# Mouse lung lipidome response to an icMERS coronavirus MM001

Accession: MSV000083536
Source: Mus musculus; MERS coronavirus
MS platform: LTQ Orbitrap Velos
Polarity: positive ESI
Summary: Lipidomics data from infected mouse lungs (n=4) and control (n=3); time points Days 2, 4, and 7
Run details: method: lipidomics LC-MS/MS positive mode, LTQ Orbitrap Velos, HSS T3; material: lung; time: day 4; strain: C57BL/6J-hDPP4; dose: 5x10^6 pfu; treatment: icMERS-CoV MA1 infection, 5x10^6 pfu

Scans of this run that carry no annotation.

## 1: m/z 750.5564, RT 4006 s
184.1011: 18, 361.4059: 16, 364.3238: 84, 365.3157: 14, 366.3684: 7, 385.4341: 4, 386.4342: 4, 387.3436: 31, 390.3483: 100, 392.4038: 6, 507.6552: 5, 519.6821: 4, 522.6415: 4, 579.7295: 4, 609.6363: 22, 619.8391: 4, 626.8207: 32, 652.6826: 20, 663.6461: 8, 690.5610: 12, 691.6444: 7, 692.7262: 8, 693.7893: 4, 707.5023: 13, 714.8901: 7, 715.8700: 7, 731.9276: 23, 732.7340: 98, 733.8414: 40

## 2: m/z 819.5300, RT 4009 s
184.1031: 100, 185.0540: 25, 322.0683: 14, 463.5516: 81, 634.6968: 15, 678.7980: 4, 801.1890: 13, 802.0315: 36, 802.7518: 16

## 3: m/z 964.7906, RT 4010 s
577.6468: 8, 579.6392: 42, 601.7435: 7, 602.7273: 9, 603.6500: 34, 617.6396: 15, 618.6146: 22, 619.6398: 46, 621.6601: 5, 625.7293: 5, 645.6257: 15, 647.6660: 20, 651.7737: 5, 663.5112: 7, 665.6243: 7, 667.7101: 6, 682.6868: 5, 691.6703: 5, 697.6696: 9, 755.8297: 6, 758.8301: 6, 784.8966: 5, 794.8875: 6, 795.8330: 7, 836.8235: 9, 876.0649: 5, 876.8717: 19, 902.0056: 7, 904.7695: 5, 911.9257: 5, 919.9282: 12, 929.1426: 7, 929.9463: 83, 946.1378: 19, 947.0375: 100, 947.9338: 71

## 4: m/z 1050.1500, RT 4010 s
268.2997: 11, 269.3029: 7, 296.3311: 10, 297.3344: 8, 445.3184: 7, 507.5690: 6, 524.5760: 50, 525.5790: 100, 526.5822: 50

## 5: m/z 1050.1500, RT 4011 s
445.4939: 4, 524.7974: 56, 525.7418: 100, 526.7163: 47

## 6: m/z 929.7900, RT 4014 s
265.3100: 5, 309.3850: 6, 551.6084: 43, 552.6753: 52, 553.6132: 6, 571.6623: 4, 576.6296: 11, 577.6420: 7, 578.6720: 8, 601.6595: 5, 603.7039: 15, 615.7455: 5, 630.7393: 5, 632.7567: 5, 638.6593: 5, 645.6685: 13, 647.6656: 12, 655.7198: 6, 663.6386: 5, 672.5188: 6, 762.8875: 6, 840.8263: 5, 870.0671: 13, 871.9689: 19, 873.9592: 5, 876.9069: 10, 878.9167: 8, 883.9835: 11, 887.4644: 8, 894.0720: 9, 895.0271: 24, 897.9608: 5, 910.9431: 22, 912.0315: 100, 912.9243: 23, 920.6853: 5

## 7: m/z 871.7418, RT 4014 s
184.0720: 16, 577.6360: 63, 587.5639: 5, 589.6021: 77, 615.6371: 100, 853.9863: 12

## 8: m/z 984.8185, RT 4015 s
408.4256: 6, 567.6102: 5, 577.7581: 11, 603.6058: 38, 604.6949: 5, 605.6925: 21, 623.6412: 26, 629.7091: 6, 631.7542: 8, 649.6143: 9, 651.7599: 10, 655.8251: 5, 663.6265: 4, 665.7381: 15, 667.6631: 23, 669.7411: 4, 809.8466: 5, 849.9905: 14, 867.1373: 6, 922.0750: 4, 925.1178: 6, 932.0374: 30, 933.9097: 51, 949.2909: 9, 950.0244: 100, 953.1288: 8, 966.1002: 17, 967.0165: 82, 967.9932: 14

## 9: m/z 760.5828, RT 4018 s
184.1118: 100, 185.1309: 6, 701.7258: 4, 741.9407: 5, 742.8868: 17, 743.8147: 5

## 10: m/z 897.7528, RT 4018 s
184.0730: 100, 185.0766: 15, 615.4948: 6, 641.5114: 6, 897.7517: 42

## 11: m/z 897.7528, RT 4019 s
603.6564: 36, 613.6787: 7, 615.6342: 100, 617.6962: 4, 641.7000: 4, 879.9838: 13, 880.9141: 4

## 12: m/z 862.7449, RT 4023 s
285.2550: 7, 517.5341: 60, 541.4303: 5, 543.5181: 11, 549.6191: 23, 563.5953: 16, 571.6129: 4, 575.6825: 9, 589.6033: 30, 591.6221: 21, 595.6055: 48, 597.7583: 10, 617.6314: 22, 623.6079: 4, 677.7495: 5, 719.6013: 6, 802.7650: 7, 803.8469: 6, 804.8132: 6, 827.0459: 6, 827.8586: 27, 844.8740: 27, 845.8392: 100

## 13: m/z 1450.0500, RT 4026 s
575.5521: 5, 577.7228: 14, 599.4885: 4, 849.6472: 7, 851.6302: 14, 855.5848: 49, 867.7867: 4, 873.6284: 100, 874.5906: 10, 875.6497: 9, 877.7728: 5, 1346.5138: 4, 1414.1610: 7, 1418.4436: 5, 1432.1699: 20

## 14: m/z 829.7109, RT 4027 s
184.0767: 100, 688.8097: 4, 811.9257: 41, 812.8297: 4

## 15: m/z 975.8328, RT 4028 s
605.7594: 8, 606.8112: 10, 887.8744: 6, 899.8400: 6, 916.0430: 5, 917.9553: 5, 939.7576: 7, 940.9636: 9, 943.8499: 11, 957.2706: 16, 958.0264: 100, 959.1475: 19

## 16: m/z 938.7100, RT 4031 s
307.2257: 12, 311.2347: 5, 385.3367: 11, 593.5422: 100, 595.6638: 4, 617.5801: 93, 619.6218: 10, 625.6567: 5, 639.5670: 8, 671.6014: 66, 695.5856: 7, 878.8369: 9, 903.8386: 22, 921.0966: 17, 921.8701: 76

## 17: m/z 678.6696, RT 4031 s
618.7124: 7, 660.7885: 100, 661.6446: 40

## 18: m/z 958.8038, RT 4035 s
339.2860: 4, 577.6854: 8, 578.6235: 18, 603.8025: 6, 605.7305: 63, 606.6939: 100, 624.6973: 11, 631.6676: 4, 632.6853: 5, 639.7163: 13, 640.6988: 16, 641.6975: 9, 642.6779: 21, 648.8030: 5, 649.7327: 5, 658.7899: 6, 667.8423: 4, 668.7181: 10, 675.7332: 7, 677.6436: 11, 703.7473: 7, 841.9034: 5, 896.9636: 5, 898.9781: 7, 899.9176: 14, 900.9058: 5, 901.8318: 4, 906.9381: 37, 908.9618: 35, 924.3425: 17, 924.9858: 75, 926.0490: 5, 941.2549: 24, 942.0059: 80, 943.0349: 37, 951.1810: 4

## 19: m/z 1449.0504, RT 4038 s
654.8682: 14, 716.0413: 12, 722.9612: 10, 768.6343: 10, 798.6508: 17, 810.8953: 11, 811.6978: 17, 816.6533: 14, 817.7208: 13, 820.7065: 16, 822.5885: 34, 840.9200: 24, 843.7603: 13, 846.6210: 10, 847.9291: 13, 848.6630: 13, 850.9657: 15, 855.6333: 13, 866.9305: 19, 872.8264: 15, 873.8011: 39, 876.7856: 13, 967.1512: 10, 1089.2534: 20, 1150.2537: 16, 1172.2549: 16, 1269.0627: 11, 1346.3301: 24, 1367.4381: 25, 1389.4344: 30, 1390.5033: 17, 1391.3870: 16, 1393.6663: 10, 1417.3519: 30, 1430.8374: 39, 1431.4954: 100

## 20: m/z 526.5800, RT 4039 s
268.2997: 9, 269.3030: 15, 270.3065: 6, 272.2943: 1, 273.2981: 2, 296.3312: 7, 297.3345: 16, 298.3379: 8, 300.3260: 1, 301.3293: 2, 302.3328: 1, 507.5692: 3, 508.5721: 11, 526.5822: 100

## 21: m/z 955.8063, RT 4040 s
531.6891: 5, 575.6668: 11, 577.6964: 16, 578.7693: 19, 579.6781: 90, 600.7289: 5, 601.7534: 10, 603.6311: 65, 604.4043: 5, 605.8300: 14, 614.8974: 5, 615.7028: 11, 632.5131: 7, 637.6608: 11, 639.7006: 17, 641.6051: 7, 644.4562: 5, 655.6942: 8, 657.6586: 16, 665.6993: 11, 785.8234: 8, 787.9019: 7, 867.9285: 6, 869.1150: 6, 896.2916: 6, 897.1006: 17, 898.1152: 18, 898.9153: 11, 903.9813: 21, 905.9865: 30, 921.9324: 98, 924.9989: 5, 938.1021: 37, 939.0513: 100, 939.9359: 80, 947.8893: 11

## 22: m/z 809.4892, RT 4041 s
340.0914: 18, 435.5201: 100, 750.8304: 21, 791.9379: 9, 792.6107: 23

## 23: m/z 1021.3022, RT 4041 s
417.3676: 8, 445.3036: 8, 497.6900: 35, 524.7584: 10, 526.6424: 10, 577.6183: 7, 585.5603: 10, 589.4838: 7, 612.7847: 20, 613.7478: 15, 614.7721: 30, 631.7339: 8, 659.7828: 7, 663.5454: 8, 693.6444: 9, 707.6285: 12, 719.8143: 9, 770.0791: 8, 780.6299: 10, 848.9894: 10, 852.8234: 12, 863.9609: 12, 908.5405: 7, 919.3911: 9, 960.4106: 9, 961.8767: 8, 962.8511: 26, 964.0450: 31, 965.0906: 11, 975.8801: 10, 978.5964: 8, 986.1779: 19, 987.1639: 12, 1004.0261: 100, 1005.0991: 62, 1005.8318: 9

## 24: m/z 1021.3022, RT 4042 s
408.3686: 14, 409.4191: 12, 436.4172: 8, 437.4335: 11, 496.5748: 23, 497.5802: 19, 524.7677: 23, 525.7355: 16, 583.5835: 11, 584.6662: 23, 585.6297: 12, 611.7208: 18, 612.7390: 46, 613.6870: 72, 615.6997: 10, 631.5420: 14, 632.9056: 8, 641.7345: 8, 658.6835: 13, 659.7571: 26, 660.7460: 35, 691.6105: 12, 692.6614: 13, 693.6428: 11, 717.6659: 8, 718.6282: 14, 737.6991: 7, 739.6984: 7, 752.7921: 8, 766.8425: 8, 909.9065: 7, 960.8091: 8, 961.7789: 15, 962.7583: 16, 1003.0862: 100, 1004.0868: 28

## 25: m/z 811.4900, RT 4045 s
184.0716: 100, 185.2120: 15, 340.0712: 14, 341.1057: 6, 342.0743: 10, 437.5293: 66, 629.0029: 5, 751.6097: 12, 752.7563: 54, 766.1040: 4, 793.7201: 47, 794.6464: 46

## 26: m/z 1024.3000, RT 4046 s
415.5042: 8, 426.1374: 5, 442.4266: 32, 447.3664: 6, 463.5617: 6, 564.7733: 5, 577.7686: 6, 578.6940: 5, 603.6847: 10, 613.6851: 6, 614.9105: 5, 683.8957: 8, 703.5844: 5, 840.0609: 7, 842.9083: 5, 867.0947: 7, 877.9030: 5, 897.2355: 6, 904.6733: 6, 905.8486: 6, 911.8140: 5, 926.1986: 5, 936.0842: 5, 951.9861: 6, 962.2343: 12, 963.0232: 5, 964.0690: 28, 965.0762: 29, 979.1128: 6, 988.2449: 13, 989.1851: 7, 993.2114: 10, 997.3645: 6, 1006.0935: 100, 1007.1643: 60, 1007.9578: 13

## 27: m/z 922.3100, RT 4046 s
149.0447: 63, 150.0440: 8, 151.0417: 6, 167.0548: 12, 184.0729: 75, 185.0769: 6, 207.0316: 7, 221.0838: 100, 222.0844: 25, 223.0802: 18, 225.0424: 82, 226.0423: 18, 227.0386: 15, 239.0944: 50, 240.0950: 11, 241.0902: 7, 281.0512: 30, 282.0509: 10, 283.0500: 7, 285.0090: 4, 295.1028: 19, 296.1023: 8, 297.0984: 7, 299.0614: 34, 300.0615: 13, 301.0594: 12, 319.2255: 7, 355.0674: 6, 356.0686: 4, 369.1223: 8, 603.5301: 4, 639.4948: 10

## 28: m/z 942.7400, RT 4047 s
337.3586: 12, 338.3508: 11, 595.6666: 6, 596.6278: 13, 597.6234: 10, 619.6548: 4, 620.6627: 11, 621.6645: 44, 622.6400: 100, 623.6218: 93, 624.6335: 7, 625.6417: 5, 643.6901: 5, 644.6310: 8, 645.6510: 9, 646.6473: 4, 882.9111: 5, 907.9340: 7, 924.0042: 7, 924.9406: 28, 925.8889: 86

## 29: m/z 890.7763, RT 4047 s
337.3690: 5, 545.6085: 8, 569.6297: 22, 571.6136: 83, 573.6200: 5, 575.6832: 5, 577.7520: 5, 591.6726: 10, 593.6156: 15, 595.6249: 10, 617.6688: 22, 619.6246: 6, 621.6407: 17, 623.6819: 8, 855.9139: 8, 873.1439: 10, 873.8915: 100

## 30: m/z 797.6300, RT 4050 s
184.1080: 16, 197.0936: 100, 198.0916: 40, 199.1044: 11, 235.2142: 9, 237.0999: 7, 510.5270: 8, 544.5832: 8, 545.6558: 11, 578.6420: 12, 587.7221: 12, 599.6830: 12, 600.6637: 17, 601.6688: 20, 613.7080: 12, 646.7083: 10, 647.6023: 11, 655.8616: 10, 656.7169: 85, 661.7902: 8, 673.7361: 13, 687.6941: 14, 701.7255: 13, 714.7012: 14, 715.7439: 29, 727.7362: 11, 737.8352: 8, 738.7546: 26, 739.7969: 8, 741.6683: 18, 765.7456: 59, 766.7766: 30, 767.7874: 8, 779.8196: 85, 780.7603: 12, 782.8427: 8

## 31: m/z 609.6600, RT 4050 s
281.1206: 5, 355.1751: 100, 371.1950: 8, 553.5366: 7, 563.8713: 8, 577.3244: 7, 590.8730: 14, 591.7590: 37, 592.6512: 15, 593.2617: 5

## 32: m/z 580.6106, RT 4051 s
267.3176: 9, 285.3472: 12, 300.3669: 34, 301.2791: 7, 356.4101: 9, 482.6600: 8, 519.9384: 12, 545.7127: 8, 561.8316: 9, 562.6725: 79, 563.6545: 100

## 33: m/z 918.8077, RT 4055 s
577.7562: 5, 591.6033: 15, 595.7532: 4, 596.6536: 5, 597.6423: 17, 598.6581: 38, 599.6442: 43, 601.7139: 5, 603.6988: 7, 615.6089: 11, 617.6689: 21, 618.7600: 10, 619.6606: 15, 620.6881: 13, 621.6237: 12, 622.6091: 10, 623.6068: 11, 637.6865: 4, 639.7019: 4, 669.7047: 11, 858.0726: 5, 858.7759: 48, 859.7289: 13, 860.8295: 4, 873.9862: 6, 883.8817: 23, 900.3556: 6, 901.0338: 20, 901.9341: 100

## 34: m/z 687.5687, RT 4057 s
301.3475: 9, 319.3131: 42, 430.1675: 7, 431.1989: 17, 432.2766: 13, 433.2737: 7, 561.5919: 4, 589.7675: 5, 627.7147: 9, 629.8469: 29, 645.8730: 9, 651.8401: 11, 668.8354: 6, 669.8132: 100, 670.7090: 16

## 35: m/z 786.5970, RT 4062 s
184.1217: 100, 184.9551: 7, 769.0199: 5, 769.8654: 33, 770.6602: 5

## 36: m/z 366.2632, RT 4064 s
123.1598: 12, 125.1616: 7, 155.0949: 5, 161.1571: 4, 164.1780: 5, 184.8886: 5, 198.2065: 12, 200.1950: 5, 211.2147: 9, 221.1980: 14, 239.2192: 4, 241.2094: 8, 252.0931: 4, 253.2214: 5, 254.2888: 12, 265.9810: 7, 273.2619: 4, 283.2895: 7, 292.2416: 5, 296.3581: 5, 304.2601: 5, 305.2357: 15, 306.1531: 19, 307.2346: 20, 308.0852: 18, 320.3683: 10, 324.3398: 7, 330.3242: 25, 337.1375: 5, 348.3131: 100, 349.3151: 92

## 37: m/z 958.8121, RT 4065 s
341.4032: 5, 477.4727: 4, 577.7502: 4, 579.7440: 10, 601.7714: 7, 603.7950: 14, 604.7181: 6, 605.7256: 67, 613.6794: 9, 623.7588: 8, 625.6356: 5, 631.6857: 28, 639.7572: 12, 641.7340: 18, 657.8732: 6, 659.6244: 10, 675.7065: 4, 828.0054: 5, 895.9519: 4, 898.9047: 7, 901.0284: 4, 905.9336: 25, 907.9137: 21, 923.2512: 14, 923.9419: 100, 924.6824: 8, 940.1531: 15, 941.0245: 88, 941.9954: 54

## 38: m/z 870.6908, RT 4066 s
184.0828: 100, 552.6272: 5, 614.6141: 4, 685.7904: 10, 810.8464: 8, 812.9075: 4, 852.1279: 12, 853.0369: 27, 853.8671: 12

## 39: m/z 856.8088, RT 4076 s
184.1250: 7, 478.4678: 8, 573.8264: 5, 579.7690: 4, 601.5687: 15, 716.7568: 7, 745.8307: 4, 771.4540: 5, 797.7512: 17, 798.7250: 18, 799.8289: 11, 800.9822: 4, 801.8346: 4, 811.9287: 6, 822.0435: 12, 822.9781: 5, 825.8335: 6, 839.9009: 100, 840.9841: 19, 849.1567: 8

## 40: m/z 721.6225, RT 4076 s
184.0729: 28, 343.0548: 51, 375.1532: 5, 469.1953: 100, 595.3356: 95
